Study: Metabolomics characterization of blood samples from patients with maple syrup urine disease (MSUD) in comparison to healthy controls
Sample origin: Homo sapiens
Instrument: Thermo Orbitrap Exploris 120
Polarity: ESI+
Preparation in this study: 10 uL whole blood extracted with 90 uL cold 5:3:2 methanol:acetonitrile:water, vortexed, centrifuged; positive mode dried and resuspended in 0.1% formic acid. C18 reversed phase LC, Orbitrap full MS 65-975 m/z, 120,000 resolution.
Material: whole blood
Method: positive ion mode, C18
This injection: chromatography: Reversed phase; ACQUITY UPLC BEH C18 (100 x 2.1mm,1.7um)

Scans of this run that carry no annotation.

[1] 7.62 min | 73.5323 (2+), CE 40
71.0296[100]
62.0244[44]
82.0142[21]
100.0246[18]
71.5303[16]
72.0282[13]
62.5250[7]
63.0230[6]
80.0349[4]
83.0149[3]

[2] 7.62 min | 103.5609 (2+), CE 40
71.0295[100]
62.0243[54]
82.0141[48]
100.0245[38]
71.5303[20]
72.0282[13]
62.5249[11]
83.0151[7]
63.0230[7]
101.0258[6]

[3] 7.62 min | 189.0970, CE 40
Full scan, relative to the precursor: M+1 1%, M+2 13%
86.9930[100]
105.0034[65]
68.9826[51]
147.0502[34]
87.9939[12]
106.0044[8]
69.9834[6]
129.0396[5]
148.0513[5]
123.0139[3]

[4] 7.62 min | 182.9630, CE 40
82.0141[100]
100.0243[96]
117.0396[94]
162.9934[68]
116.9884[60]
134.9987[58]
99.0293[54]
58.9983[50]
172.9778[48]
98.9780[47]

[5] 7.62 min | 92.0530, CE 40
82.0142[100]
71.0294[45]
84.0112[29]
80.0363[23]
83.0152[22]
72.0280[17]

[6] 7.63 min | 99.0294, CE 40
58.9539[100]
82.0143[26]
99.0293[24]
88.0042[3]
58.9988[2]
87.0422[2]

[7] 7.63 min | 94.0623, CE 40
71.0296[100]
62.0243[95]
82.0141[25]
72.0282[15]
63.0230[14]
53.0191[5]
83.0151[4]
84.0116[3]

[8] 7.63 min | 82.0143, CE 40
71.0296[100]
62.0243[68]
82.0142[22]
80.0350[3]
53.0191[2]

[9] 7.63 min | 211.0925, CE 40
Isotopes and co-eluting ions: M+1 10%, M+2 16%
128.0192[100]
86.9931[73]
68.9826[54]
147.0501[53]
110.0088[52]
105.0034[39]
82.0142[25]
100.0245[13]
129.0202[13]
170.0655[11]

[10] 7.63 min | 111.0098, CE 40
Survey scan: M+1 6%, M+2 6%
69.9834[100]
70.9801[97]
87.9936[78]
88.9905[73]
101.0256[50]
83.0152[49]
102.0221[45]
84.0116[42]
106.0044[39]
107.0009[37]

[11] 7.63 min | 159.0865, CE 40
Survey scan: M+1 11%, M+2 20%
117.0396[100]
76.9643[69]
117.9905[68]
99.0293[43]
99.9801[40]
58.9539[37]
58.9983[23]
136.0009[19]
135.0500[17]
100.0237[16]

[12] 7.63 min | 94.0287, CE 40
71.0296[100]
62.0243[90]
82.0141[22]
72.0282[13]
63.0230[12]
53.0191[4]
83.0151[3]
84.0114[2]

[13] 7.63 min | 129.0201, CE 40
86.9931[100]
68.9827[91]
105.0035[60]
88.1124[43]
69.9834[17]
87.9940[17]
106.0045[10]
101.0261[7]
102.0220[6]
70.9800[6]

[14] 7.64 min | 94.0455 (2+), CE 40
71.0296[100]
62.0243[74]
71.5301[19]
82.0142[14]
62.5249[14]
72.0282[13]
63.0230[10]
100.0245[7]
53.0191[2]
83.0152[2]

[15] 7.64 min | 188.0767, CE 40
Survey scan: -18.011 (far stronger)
86.9930[100]
105.0034[68]
68.9826[51]
147.0503[36]
128.0191[8]
146.0303[6]
129.0400[6]
165.0614[4]
110.0088[4]
100.0243[3]

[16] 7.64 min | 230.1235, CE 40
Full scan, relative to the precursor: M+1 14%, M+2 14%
86.9930[100]
147.0501[97]
68.9826[55]
105.0035[55]
128.0192[51]
110.0089[24]
170.0660[22]
164.9914[17]
165.0605[15]
148.0516[13]

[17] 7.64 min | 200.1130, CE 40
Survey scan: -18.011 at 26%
190.9884[100]
117.9905[81]
117.0396[51]
172.9779[49]
99.9801[48]
76.9643[47]
116.9886[45]
98.9780[42]
162.9934[40]
134.9988[36]

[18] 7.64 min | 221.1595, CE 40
202.9708[100]
78.9616[80]
192.9862[61]
119.9875[52]
174.9760[38]
139.0186[36]
157.0290[34]
117.0398[34]
58.9984[33]
118.9879[30]

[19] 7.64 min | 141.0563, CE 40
58.9983[100]
117.9906[81]
117.0397[70]
100.0243[69]
82.0141[67]
58.9539[50]
99.9802[41]
99.0293[29]
77.0088[21]
136.0009[21]

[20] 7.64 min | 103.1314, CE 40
71.0295[100]
62.0243[53]
82.0141[46]
100.0245[42]
80.0350[6]
83.0150[6]
101.0255[5]
103.1315[5]
72.0280[3]
61.0844[2]

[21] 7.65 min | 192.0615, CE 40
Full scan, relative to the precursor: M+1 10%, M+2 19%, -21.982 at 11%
128.0192[100]
110.0088[48]
68.9826[29]
82.0142[27]
100.0246[16]
86.9931[15]
129.0205[13]
182.9567[9]
111.0099[6]
170.0661[6]

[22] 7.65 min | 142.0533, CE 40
58.9983[100]
117.0397[62]
82.0142[59]
100.0244[57]
119.9876[46]
99.0293[28]
101.9773[27]
60.9511[26]
77.0088[19]
119.0375[18]

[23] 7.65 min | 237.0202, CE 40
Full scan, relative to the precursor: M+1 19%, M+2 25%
190.9885[100]
172.9779[33]
214.0035[26]
191.9894[23]
162.9936[14]
144.9832[14]
173.9791[8]
126.9725[7]
215.0051[7]
195.9945[7]

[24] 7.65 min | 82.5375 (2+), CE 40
71.0296[100]
62.0243[54]
71.5302[17]
72.0282[14]
100.0246[11]
62.5250[9]
63.0229[5]
80.0347[4]
55.0550[2]

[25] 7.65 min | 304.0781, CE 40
219.9843[100]
220.9813[74]
201.9738[46]
218.9833[45]
202.9707[35]
262.0315[33]
263.0279[24]
200.9728[21]
191.9893[18]
173.9789[16]

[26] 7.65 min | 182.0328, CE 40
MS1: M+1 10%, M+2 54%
117.9905[100]
100.0244[76]
82.0142[73]
117.0397[61]
99.9802[60]
162.9935[46]
116.9885[41]
134.9988[41]
58.9983[38]
99.0294[33]

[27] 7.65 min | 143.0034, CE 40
119.9877[100]
60.9511[62]
101.9773[50]
60.9959[35]
137.9981[32]
101.0259[28]
59.9992[28]
118.0409[22]
119.0368[22]
102.0217[21]

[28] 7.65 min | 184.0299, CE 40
119.9877[100]
117.0397[88]
101.9773[54]
99.0294[46]
101.0262[37]
116.9721[31]
114.9560[29]
157.0707[28]
164.9914[27]
118.0410[27]

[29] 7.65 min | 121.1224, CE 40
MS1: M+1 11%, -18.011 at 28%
93.0705[100]
91.0554[61]
117.0405[46]
79.0548[42]
100.0247[41]
107.0719[40]
82.0144[34]
79.0193[28]

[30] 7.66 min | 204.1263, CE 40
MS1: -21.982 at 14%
119.0373[100]
120.9885[97]
60.9959[86]
119.9875[73]
121.9846[70]
193.9875[68]
121.0529[65]
101.0266[63]
145.0346[54]
84.9599[51]

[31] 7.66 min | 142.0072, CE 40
58.9984[100]
82.0142[58]
100.0244[58]
117.0398[57]
119.9878[48]
101.9773[30]
60.9511[29]
99.0294[24]
77.0088[19]
118.9677[18]

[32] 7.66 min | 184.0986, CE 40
119.9877[100]
117.0397[81]
101.9773[58]
99.0294[42]
101.0263[38]
116.9721[34]
114.9560[28]
157.0709[28]
83.0152[27]
137.9980[27]

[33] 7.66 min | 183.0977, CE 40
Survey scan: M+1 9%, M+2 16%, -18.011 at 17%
100.0244[100]
117.0396[83]
82.0142[78]
162.9934[51]
134.9987[48]
119.9876[46]
58.9983[45]
119.0550[38]
140.0553[35]
116.9884[34]

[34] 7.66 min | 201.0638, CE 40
117.9905[100]
190.9884[65]
99.9800[63]
76.9644[58]
172.9778[31]
116.9884[28]
58.9539[28]
136.0006[27]
162.9936[26]
98.9781[25]

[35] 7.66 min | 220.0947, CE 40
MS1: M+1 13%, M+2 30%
76.9644[100]
117.9904[58]
137.0212[43]
155.0320[39]
99.9799[35]
201.9740[27]
202.9710[27]
58.9540[24]
136.0006[21]
160.0373[20]

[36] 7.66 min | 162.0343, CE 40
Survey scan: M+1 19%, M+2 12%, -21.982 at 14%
78.9615[100]
119.9876[69]
60.9511[52]
101.9772[38]
96.9720[21]
137.9981[20]
60.9958[16]
120.9888[11]
59.9991[11]
119.0373[10]

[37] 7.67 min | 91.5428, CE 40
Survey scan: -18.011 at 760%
82.0142[100]
71.0296[45]
56.9651[16]
80.0362[14]
83.0147[13]
84.0115[11]
59.0499[11]
62.0238[9]
66.0218[8]
65.0391[8]

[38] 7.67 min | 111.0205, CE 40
88.0048[100]
69.9834[73]
70.9801[70]
88.9907[59]
87.9939[57]
83.0152[38]
101.0255[37]
84.0116[35]
102.0220[35]
89.0025[32]

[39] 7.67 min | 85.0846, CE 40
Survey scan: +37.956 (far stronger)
56.9654[100]
71.9522[38]
69.0344[15]
69.0705[12]

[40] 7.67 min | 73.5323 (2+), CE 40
71.0295[100]
62.0243[41]
82.0141[20]
100.0245[17]
71.5301[15]
72.0282[12]
62.5250[6]
63.0229[5]
80.0348[3]
83.0151[3]

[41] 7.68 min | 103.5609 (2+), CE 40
71.0295[100]
62.0243[46]
82.0141[40]
100.0245[37]
71.5302[19]
72.0282[12]
62.5249[8]
80.0350[8]
83.0151[7]
63.0230[7]

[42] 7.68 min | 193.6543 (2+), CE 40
170.6381[100]
210.9522[37]
179.6433[32]
171.1392[31]
130.0166[19]
161.6323[19]
129.0206[18]
171.6377[15]
121.5839[14]
182.9572[13]

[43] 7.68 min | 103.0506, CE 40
71.0296[100]
62.0243[50]
100.0245[41]
82.0141[41]
80.0349[7]
101.0256[5]
83.0153[5]
60.0812[2]

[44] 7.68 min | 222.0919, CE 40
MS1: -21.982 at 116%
78.9614[100]
119.9876[53]
198.9256[46]
139.0184[40]
157.0290[36]
101.9773[30]
200.0771[27]
60.9509[25]
162.0348[21]
128.0193[21]

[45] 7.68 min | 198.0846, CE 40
115.0114[100]
84.9600[55]
73.9853[47]
97.0012[41]
134.0424[35]
192.9852[27]
117.0393[24]
65.0116[24]
91.9957[21]
133.0217[16]

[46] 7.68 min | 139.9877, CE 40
117.9905[100]
117.0396[63]
58.9539[57]
99.9801[51]
116.9718[38]
136.0008[28]
99.0292[24]
135.0500[13]
57.9354[11]
118.0412[9]

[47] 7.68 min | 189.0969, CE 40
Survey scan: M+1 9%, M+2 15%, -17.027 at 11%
86.9930[100]
105.0034[70]
68.9826[54]
147.0502[35]
87.9939[12]
106.0044[8]
69.9835[6]
148.0513[6]
129.0400[5]
165.0606[4]

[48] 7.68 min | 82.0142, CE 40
71.0295[100]
62.0243[65]
82.0141[20]
80.0348[4]
55.0547[3]

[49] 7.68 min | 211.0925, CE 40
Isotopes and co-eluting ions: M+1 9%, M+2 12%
128.0191[100]
86.9930[70]
147.0500[58]
68.9826[52]
110.0088[47]
105.0034[40]
82.0141[23]
129.0205[15]
170.0656[14]
100.0245[12]

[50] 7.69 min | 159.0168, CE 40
117.9905[100]
76.9643[91]
117.0397[66]
99.9801[58]
58.9539[53]
136.0009[29]
99.0293[28]
58.9983[19]
94.9748[18]
100.0238[14]

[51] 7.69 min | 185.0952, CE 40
84.9600[100]
116.9720[31]
145.0348[29]
114.9563[28]
117.9797[26]
102.0219[21]
84.0116[17]
119.0370[17]
115.9643[16]
164.9914[13]

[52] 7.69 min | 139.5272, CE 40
117.0396[100]
116.9718[53]
99.0293[35]
117.9906[23]
135.0502[20]
57.9353[16]
58.9539[12]
99.9800[11]
98.9617[10]
100.0242[7]

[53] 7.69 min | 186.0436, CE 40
84.9600[100]
145.0350[33]
121.9944[26]
145.0094[22]
103.9848[14]
117.0395[11]
118.9674[10]
162.9940[8]
68.9827[8]
119.9744[8]

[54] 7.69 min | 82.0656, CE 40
71.0295[100]
62.0243[66]
55.0548[4]
80.0348[2]
53.0191[2]

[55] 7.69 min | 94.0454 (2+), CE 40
71.0295[100]
62.0243[70]
71.5302[19]
72.0282[14]
82.0141[14]
62.5249[12]
63.0230[9]
100.0245[7]
82.5374[3]
80.0347[2]

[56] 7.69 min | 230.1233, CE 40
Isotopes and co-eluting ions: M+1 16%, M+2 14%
86.9930[100]
147.0500[96]
105.0035[64]
68.9826[53]
128.0191[52]
84.9600[37]
110.0089[26]
170.0663[22]
165.0601[14]
206.9214[14]

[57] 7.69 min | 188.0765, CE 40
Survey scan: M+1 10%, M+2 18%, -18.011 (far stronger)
86.9930[100]
105.0034[70]
68.9826[52]
147.0502[38]
128.0190[10]
146.0308[6]
129.0398[5]
165.0612[5]
110.0087[5]
100.0243[4]

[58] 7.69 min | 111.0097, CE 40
88.0044[100]
69.9834[80]
70.9801[76]
87.9935[60]
88.9902[60]
101.0256[39]
83.0151[39]
102.0220[39]
84.0116[38]
107.0008[29]

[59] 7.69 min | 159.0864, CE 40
117.9904[100]
76.9643[83]
117.0396[57]
99.9800[54]
58.9539[48]
136.0008[29]
99.0293[23]
58.9983[17]
94.9747[17]
100.0237[14]

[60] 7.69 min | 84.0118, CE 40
72.0282[100]
63.0230[46]
84.0116[14]
81.0337[4]
56.9652[2]
56.0501[2]

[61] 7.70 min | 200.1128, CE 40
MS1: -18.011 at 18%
117.9905[100]
99.9801[57]
76.9643[56]
190.9884[47]
154.0416[42]
136.0008[33]
117.0395[26]
58.9539[25]
137.0212[23]
172.9778[22]

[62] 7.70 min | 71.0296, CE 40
71.0295[100]
62.0243[38]
55.0547[18]
62.5248[8]
57.0579[8]
63.0230[5]

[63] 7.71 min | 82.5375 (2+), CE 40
71.0295[100]
62.0243[51]
71.5302[19]
72.0282[13]
100.0246[11]
62.5251[9]
63.0229[6]
55.0547[4]
80.0350[3]

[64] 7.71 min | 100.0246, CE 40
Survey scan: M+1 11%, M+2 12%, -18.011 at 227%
58.9539[100]
100.0246[19]
82.0142[13]
59.9546[11]
88.0046[10]
89.0023[5]
58.9983[4]
97.0095[2]

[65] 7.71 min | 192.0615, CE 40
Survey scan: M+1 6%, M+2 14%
128.0192[100]
110.0089[47]
68.9826[32]
82.0142[25]
86.9931[18]
100.0245[16]
182.9569[14]
129.0204[13]
170.0666[8]
181.9601[7]

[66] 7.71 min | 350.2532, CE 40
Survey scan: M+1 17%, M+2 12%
350.2526[100]
322.2575[77]
340.2688[34]
320.2425[24]
323.2607[19]
341.2704[8]
302.2321[7]
304.2481[7]
284.9103[7]
321.2453[6]

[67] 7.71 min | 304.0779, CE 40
219.9845[100]
220.9816[76]
201.9737[43]
218.9835[41]
262.0316[33]
202.9709[32]
263.0284[24]
192.9863[17]
200.9727[17]
191.9893[17]

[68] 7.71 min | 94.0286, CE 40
71.0295[100]
62.0243[86]
82.0141[20]
72.0282[15]
63.0230[12]
53.0191[4]
83.0149[3]
84.0115[2]
80.0348[2]

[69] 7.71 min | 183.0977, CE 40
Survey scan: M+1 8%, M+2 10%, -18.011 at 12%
100.0244[100]
82.0141[88]
119.9876[73]
117.0396[72]
58.9983[52]
113.9637[49]
101.9773[40]
99.0293[39]
140.0553[38]
119.0550[36]

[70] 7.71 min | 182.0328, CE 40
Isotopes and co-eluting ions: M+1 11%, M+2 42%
117.9905[100]
99.9801[61]
100.0244[43]
82.0141[41]
117.0396[29]
113.9637[26]
136.0008[26]
58.9539[23]
58.9983[21]
119.0551[19]

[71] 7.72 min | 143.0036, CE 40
119.9876[100]
60.9511[65]
101.9772[48]
137.9980[33]
60.9958[18]
59.9991[17]
101.0259[14]
102.0219[14]
120.9891[12]
119.0369[12]

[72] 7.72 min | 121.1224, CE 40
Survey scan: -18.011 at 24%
93.0702[100]
79.0546[46]
107.0732[40]

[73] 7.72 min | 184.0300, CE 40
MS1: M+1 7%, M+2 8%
119.9876[100]
101.9772[59]
117.0396[40]
137.9980[29]
60.9512[23]
101.0257[22]
99.0293[21]
114.9555[19]
116.9718[19]
117.9779[16]

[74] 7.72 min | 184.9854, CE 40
84.9600[100]
117.0397[25]
145.0349[24]
116.9718[21]
114.9561[19]
117.9797[18]
102.0222[18]
101.0264[14]
84.0116[14]
119.0377[14]

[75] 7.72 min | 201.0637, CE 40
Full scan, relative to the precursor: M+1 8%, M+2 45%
117.9904[100]
76.9643[65]
99.9800[61]
190.9883[31]
136.0007[30]
58.9539[27]
137.0215[23]
117.0397[18]
155.0304[15]
160.0378[15]

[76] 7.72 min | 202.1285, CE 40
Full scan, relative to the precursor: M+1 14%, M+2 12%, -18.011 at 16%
119.9876[100]
78.9615[55]
101.9773[52]
117.0396[44]
118.9912[36]
58.9983[36]
156.0376[34]
119.0557[30]
137.9985[30]
99.0294[29]

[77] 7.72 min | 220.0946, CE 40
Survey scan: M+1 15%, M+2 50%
76.9643[100]
117.9904[56]
137.0213[46]
155.0319[37]
99.9799[33]
58.9539[23]
160.0372[21]
202.9711[19]
201.9739[19]
178.0476[18]

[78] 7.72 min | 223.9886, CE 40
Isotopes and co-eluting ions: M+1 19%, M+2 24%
218.9831[100]
200.9720[39]
190.9883[33]
219.9842[26]
172.9780[16]
116.9883[14]
162.9934[14]
98.9780[11]
144.9829[11]
201.9734[9]

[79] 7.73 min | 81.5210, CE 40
71.0296[100]
62.0243[63]
79.0546[4]
53.0191[2]

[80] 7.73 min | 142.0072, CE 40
58.9983[100]
119.9876[97]
100.0243[66]
117.0397[60]
60.9511[60]
82.0141[53]
101.9772[48]
137.9979[28]
118.9917[27]
99.0293[22]

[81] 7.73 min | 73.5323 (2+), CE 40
71.0295[100]
62.0243[40]
100.0246[18]
82.0142[17]
71.5302[17]
72.0282[12]
62.5251[6]
63.0231[4]
80.0348[4]
101.0261[3]

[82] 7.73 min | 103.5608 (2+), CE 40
71.0295[100]
62.0243[46]
100.0245[38]
82.0141[36]
71.5301[19]
72.0281[12]
80.0349[7]
62.5249[7]
101.0257[6]
63.0230[6]

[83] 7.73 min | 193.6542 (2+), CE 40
170.6382[100]
179.6434[32]
210.9522[32]
171.1395[29]
171.6372[17]
129.0203[16]
130.0168[16]
161.6329[16]
182.9574[12]
55.0547[12]

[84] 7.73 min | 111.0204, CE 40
69.9834[100]
70.9801[94]
88.0050[76]
87.9940[71]
88.9908[69]
101.0255[52]
102.0221[47]
83.0152[46]
84.0117[45]
106.0044[39]

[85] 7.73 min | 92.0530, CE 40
82.0141[100]
71.0297[46]
83.0149[43]
84.0116[42]
80.0355[28]
66.0220[28]
72.0278[24]
77.0397[20]
63.0235[20]

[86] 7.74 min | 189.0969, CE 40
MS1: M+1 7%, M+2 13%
86.9930[100]
105.0034[74]
68.9826[54]
147.0501[36]
87.9939[13]
106.0044[10]
69.9834[6]
148.0516[6]
165.0611[5]
129.0401[5]

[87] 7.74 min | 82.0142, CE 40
71.0296[100]
62.0243[65]
82.0142[20]
55.0548[5]
80.0349[3]
53.0191[2]

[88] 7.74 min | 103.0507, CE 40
71.0295[100]
62.0243[40]
100.0245[39]
82.0141[37]
80.0350[9]
101.0257[5]
83.0147[4]
56.9655[3]
60.0813[2]
61.0846[2]

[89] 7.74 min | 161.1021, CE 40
119.9876[100]
78.9614[72]
101.9772[50]
58.9983[45]
60.9510[45]
117.0396[30]
137.9983[29]
128.0191[29]
77.9651[23]
118.9918[17]

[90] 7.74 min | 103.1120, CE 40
71.0295[100]
62.0243[41]
100.0245[39]
82.0142[35]
80.0350[8]
83.0151[4]
101.0256[4]
56.9649[2]
60.0813[2]
61.0847[2]

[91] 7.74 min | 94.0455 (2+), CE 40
71.0296[100]
62.0243[68]
71.5302[18]
72.0282[14]
82.0141[13]
62.5250[12]
63.0230[9]
100.0246[8]
80.0349[2]
82.5375[2]

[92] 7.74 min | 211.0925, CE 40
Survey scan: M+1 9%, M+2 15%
128.0192[100]
86.9930[73]
147.0501[58]
68.9826[53]
110.0089[45]
105.0034[40]
82.0141[23]
129.0199[14]
170.0665[14]
100.0245[13]

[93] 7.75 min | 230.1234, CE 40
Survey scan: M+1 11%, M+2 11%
86.9930[100]
147.0501[83]
68.9826[58]
105.0034[53]
84.9599[45]
128.0191[44]
224.9330[23]
110.0087[21]
170.0647[18]
206.9238[14]

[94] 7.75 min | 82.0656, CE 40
71.0296[100]
62.0243[68]
55.0548[5]
80.0348[2]
53.0190[2]

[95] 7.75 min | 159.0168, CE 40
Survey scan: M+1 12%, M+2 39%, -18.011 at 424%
117.9905[100]
76.9643[69]
99.9801[53]
117.0397[45]
58.9539[43]
136.0009[29]
99.0293[19]
58.9983[17]
100.0241[16]
94.9748[15]

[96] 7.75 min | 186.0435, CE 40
84.9601[100]
121.9943[26]
145.0350[26]
145.0095[23]
103.9840[16]
117.0395[9]
163.0477[7]
85.9729[7]
68.9824[7]
140.0035[6]

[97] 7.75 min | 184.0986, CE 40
119.9876[100]
101.9772[53]
117.0397[34]
137.9981[27]
101.0257[23]
60.9511[21]
116.9719[19]
99.0294[18]
102.0221[16]
114.9552[15]

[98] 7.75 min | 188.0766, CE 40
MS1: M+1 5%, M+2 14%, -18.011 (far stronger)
86.9930[100]
105.0034[72]
68.9826[52]
147.0503[40]
128.0191[12]
146.0308[7]
165.0622[6]
129.0400[5]
110.0088[5]
123.0140[5]

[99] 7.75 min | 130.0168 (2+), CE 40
88.1124[100]
128.0194[81]
88.9903[58]
70.9804[56]
68.9826[49]
84.0448[48]
110.0091[45]
87.9937[41]
100.0244[40]
82.0140[40]

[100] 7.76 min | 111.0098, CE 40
69.9834[100]
70.9801[95]
88.9908[70]
87.9941[69]
88.0050[68]
101.0257[52]
102.0220[50]
83.0151[46]
84.0116[44]
106.0044[39]
